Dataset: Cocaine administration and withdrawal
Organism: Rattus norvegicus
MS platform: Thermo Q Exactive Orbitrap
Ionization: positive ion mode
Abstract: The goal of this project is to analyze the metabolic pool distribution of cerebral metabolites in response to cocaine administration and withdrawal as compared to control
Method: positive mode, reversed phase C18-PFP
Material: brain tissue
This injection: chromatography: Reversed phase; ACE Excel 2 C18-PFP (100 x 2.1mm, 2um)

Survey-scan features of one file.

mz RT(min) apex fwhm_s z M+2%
323.6 5.15 6.2e5 2 - -
647.1 5.15 1.9e5 2 1 15
102.2 5.15 3.6e5 92 - -
332.0 5.17 6.7e5 2 1 -
337.3 5.17 2.6e5 2 1 -
235.3 5.17 2.3e5 2 - -
612.2 5.18 2.0e5 3 1 14
341.8 5.18 2.1e5 1 - -
426.2 5.18 1.6e5 2 1 -
284.0 5.22 2.0e5 2 1 -
314.2 5.22 1.5e5 2 1 -
313.1 5.23 2.5e5 2 - -
378.2 5.24 1.5e7 2 1 3
361.1 5.24 3.2e6 2 1 3
383.3 5.24 1.0e6 2 1 4
329.9 5.24 4.8e5 2 1 -
289.0 5.24 1.5e5 2 - -
334.1 5.25 5.1e5 2 1 -
279.1 5.25 4.4e5 3 1 -
339.3 5.25 1.9e5 3 - -
87.1 5.30 4.6e5 21 1 3
290.1 5.32 1.8e5 3 - -
206.2 5.32 1.8e5 2 - -
252.2 5.32 2.0e5 2 - -
304.1 5.34 2.5e5 2 1 -
542.4 5.36 3.1e5 2 1 -
450.2 5.37 1.8e7 2 1 5
433.1 5.37 5.3e6 2 1 4
455.4 5.37 2.1e6 2 1 6
492.1 5.37 1.8e5 2 1 -
368.1 5.40 1.5e5 2 - -
494.4 5.41 1.8e5 2 1 -
520.4 5.45 2.8e5 2 - -
394.1 5.45 5.0e5 2 1 -
478.3 5.45 2.2e5 2 1 -
399.4 5.45 1.6e5 2 1 -
522.3 5.47 1.3e7 2 1 6
505.1 5.47 2.2e6 2 1 6
527.5 5.47 1.4e6 2 1 6
504.4 5.47 2.6e5 2 - -
370.2 5.48 4.3e5 2 1 -
796.5 5.49 6.1e5 4 1 15
818.5 5.52 1.9e5 4 1 -
346.2 5.52 1.8e5 2 1 -
396.1 5.54 9.1e5 2 1 6
401.4 5.54 2.8e5 2 1 -
96.9 5.54 1.7e5 4 - -
594.3 5.56 1.1e7 2 1 7
599.5 5.56 1.6e6 2 1 9
577.2 5.56 1.3e6 2 1 8
320.2 5.56 4.0e5 2 1 -
480.3 5.56 4.0e5 2 1 10
502.4 5.56 1.8e5 2 - -
372.2 5.56 6.3e5 2 1 -
377.4 5.56 1.8e5 2 - -
296.1 5.58 1.7e5 2 1 12
456.2 5.61 1.9e5 2 1 -
781.6 5.64 5.6e5 2 1 20
844.6 5.64 2.4e5 2 1 26
834.7 5.64 2.2e5 2 - -
666.4 5.64 6.4e6 2 1 9
671.6 5.64 1.4e6 2 1 10
649.3 5.64 4.9e5 2 1 12
348.1 5.66 2.3e5 2 1 14
322.2 5.66 2.1e5 2 1 -
838.5 5.69 6.1e5 5 1 20
374.1 5.69 8.5e5 2 1 -
759.5 5.69 5.8e5 6 1 -
762.6 5.69 2.5e5 6 1 18
379.4 5.69 2.1e5 2 - -
860.6 5.70 5.5e5 4 1 17
784.6 5.70 2.5e5 3 - -
794.5 5.70 2.1e5 3 1 -
772.5 5.71 2.0e5 4 1 18
348.2 5.71 1.7e5 2 - -
738.4 5.74 1.8e6 2 1 11
378.3 5.74 5.4e5 2 - -
743.7 5.74 1.6e5 3 1 15
160.9 5.81 1.5e5 29 - -
414.4 5.83 3.8e5 2 - -
788.6 5.86 2.2e6 5 1 12
788.0 5.86 3.8e5 4 - -
810.6 5.86 3.4e6 2 1 13
807.6 5.86 4.2e5 2 1 -
391.1 5.86 3.3e5 2 1 19
785.5 5.87 4.7e5 8 1 -
388.1 5.88 2.7e5 2 1 -
376.2 5.88 5.7e5 2 1 -
417.4 5.95 4.9e5 2 1 3
805.3 5.95 2.6e7 2 - -
811.1 5.95 9.7e6 2 1 18
810.2 5.95 1.7e6 2 - -
803.1 5.95 7.1e5 3 - -
808.7 5.95 4.8e5 3 - -
454.0 5.95 3.8e5 2 1 -
409.9 5.95 2.2e5 3 - -
621.4 5.95 1.6e5 2 - -
395.1 5.96 1.2e7 2 1 4
807.0 5.96 6.0e6 2 - -
153.2 5.96 3.4e5 2 1 -
